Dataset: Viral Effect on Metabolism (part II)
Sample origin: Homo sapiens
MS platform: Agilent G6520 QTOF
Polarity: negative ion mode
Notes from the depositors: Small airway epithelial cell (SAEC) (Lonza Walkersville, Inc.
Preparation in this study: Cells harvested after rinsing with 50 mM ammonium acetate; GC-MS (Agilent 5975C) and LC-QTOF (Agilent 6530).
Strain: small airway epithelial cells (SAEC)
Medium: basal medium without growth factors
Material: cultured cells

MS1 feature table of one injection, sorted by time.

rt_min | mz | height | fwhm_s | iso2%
7.07 | 365.087 | 3.1e3 | 49 | -
7.08 | 205.018 | 3.5e3 | 46 | -
7.08 | 385.129 | 1.7e3 | 14 | -
7.10 | 419.083 | 1.7e3 | 44 | -
7.12 | 344.992 | 2.2e3 | 12 | -
7.12 | 563.090 | 1.9e3 | 24 | -
7.15 | 411.082 | 1.8e3 | 11 | -
7.17 | 967.186 | 2.0e3 | 25 | -
7.18 | 269.046 | 1.9e3 | 27 | -
7.20 | 274.053 | 1.7e3 | 11 | -
7.22 | 330.116 | 2.5e3 | 9 | -
7.22 | 297.152 | 2.4e3 | 44 | -
7.22 | 195.085 | 2.2e3 | 18 | -
7.22 | 242.176 | 1.7e3 | 33 | -
7.23 | 195.077 | 2.2e3 | 10 | -
7.23 | 250.057 | 1.8e3 | 9 | -
7.25 | 341.010 | 3.1e3 | 102 | -
7.27 | 287.101 | 3.1e3 | 49 | -
7.27 | 185.154 | 1.6e3 | 15 | -
7.30 | 398.077 | 1.7e3 | 27 | -
7.32 | 358.080 | 4.0e3 | 82 | -
7.32 | 291.106 | 2.4e3 | 18 | -
7.32 | 445.057 | 1.9e3 | 61 | -
7.33 | 359.114 | 1.8e3 | 7 | -
7.33 | 122.968 | 1.8e3 | 91 | -
7.35 | 308.085 | 3.0e3 | 93 | -
7.35 | 328.981 | 2.2e3 | 28 | -
7.35 | 385.127 | 1.9e3 | 28 | -
7.37 | 250.053 | 1.9e3 | 44 | -
7.40 | 344.998 | 2.2e3 | 14 | -
7.42 | 569.146 | 2.2e3 | 103 | -
7.42 | 265.022 | 2.0e3 | 31 | -
7.42 | 267.079 | 2.0e3 | 13 | -
7.45 | 222.035 | 2.2e3 | 44 | -
7.45 | 140.033 | 1.8e3 | 61 | -
7.47 | 330.113 | 2.8e3 | 20 | -
7.47 | 339.047 | 2.2e3 | 38 | -
7.48 | 265.018 | 2.0e3 | 17 | -
7.48 | 229.051 | 2.0e3 | 29 | -
7.48 | 362.987 | 1.8e3 | 72 | -
7.50 | 363.137 | 2.6e3 | 60 | -
7.53 | 254.961 | 1.9e3 | 57 | -
7.55 | 200.055 | 2.7e3 | 52 | -
7.58 | 236.061 | 2.6e3 | 19 | -
7.58 | 220.066 | 2.5e3 | 68 | -
7.58 | 267.084 | 2.2e3 | 25 | -
7.62 | 339.197 | 1.8e3 | 47 | -
7.62 | 255.026 | 1.7e3 | 17 | -
7.63 | 531.187 | 2.1e3 | 88 | -
7.65 | 214.048 | 3.6e3 | 48 | -
7.65 | 269.244 | 2.6e3 | 67 | -
7.65 | 117.058 | 2.2e3 | 101 | -
7.65 | 235.181 | 2.1e3 | 102 | -
7.65 | 385.122 | 1.7e3 | 11 | -
7.67 | 398.074 | 1.8e3 | 9 | -
7.67 | 449.126 | 1.8e3 | 37 | -
7.68 | 294.068 | 2.9e3 | 49 | -
7.68 | 534.129 | 2.2e3 | 26 | -
7.68 | 497.132 | 1.9e3 | 35 | -
7.68 | 437.012 | 1.8e3 | 23 | -
7.68 | 498.121 | 1.7e3 | 51 | -
7.70 | 411.086 | 2.3e3 | 72 | -
7.70 | 440.135 | 2.2e3 | 33 | -
7.70 | 548.117 | 2.0e3 | 11 | -
7.72 | 366.080 | 3.7e3 | 47 | -
7.72 | 339.050 | 2.6e3 | 25 | -
7.72 | 222.034 | 2.0e3 | 31 | -
7.72 | 541.103 | 1.9e3 | 29 | -
7.72 | 229.055 | 1.8e3 | 23 | -
7.73 | 366.085 | 2.8e3 | 9 | -
7.73 | 195.086 | 2.4e3 | 7 | -
7.73 | 556.109 | 1.9e3 | 50 | -
7.73 | 680.193 | 1.7e3 | 37 | -
7.75 | 137.034 | 2.9e3 | 67 | -
7.77 | 777.160 | 3.4e3 | 76 | -
7.77 | 967.183 | 2.4e3 | 47 | -
7.77 | 322.206 | 2.2e3 | 41 | -
7.77 | 462.117 | 2.0e3 | 41 | -
7.78 | 490.163 | 3.7e3 | 40 | -
7.78 | 945.211 | 2.3e3 | 59 | -
7.78 | 310.072 | 2.3e3 | 36 | -
7.78 | 693.065 | 2.0e3 | 57 | -
7.80 | 693.177 | 5.0e3 | 83 | -
7.80 | 512.143 | 3.3e3 | 38 | -
7.80 | 150.018 | 2.0e3 | 105 | -
7.80 | 587.107 | 1.9e3 | 57 | -
7.80 | 251.077 | 1.9e3 | 24 | -
7.80 | 158.084 | 1.7e3 | 43 | -
7.80 | 190.055 | 1.7e3 | 78 | -
7.82 | 653.074 | 3.8e3 | 58 | -
7.82 | 291.106 | 2.1e3 | 15 | -
7.82 | 519.118 | 1.9e3 | 15 | -
7.82 | 307.003 | 1.7e3 | 4 | -
7.83 | 631.090 | 4.1e3 | 62 | -
7.83 | 799.140 | 3.2e3 | 59 | -
7.83 | 345.006 | 3.1e3 | 24 | -
7.83 | 129.091 | 1.9e3 | 72 | -
7.83 | 923.228 | 1.9e3 | 84 | -
7.85 | 355.011 | 3.4e3 | 58 | -
7.85 | 544.966 | 2.5e3 | 44 | -
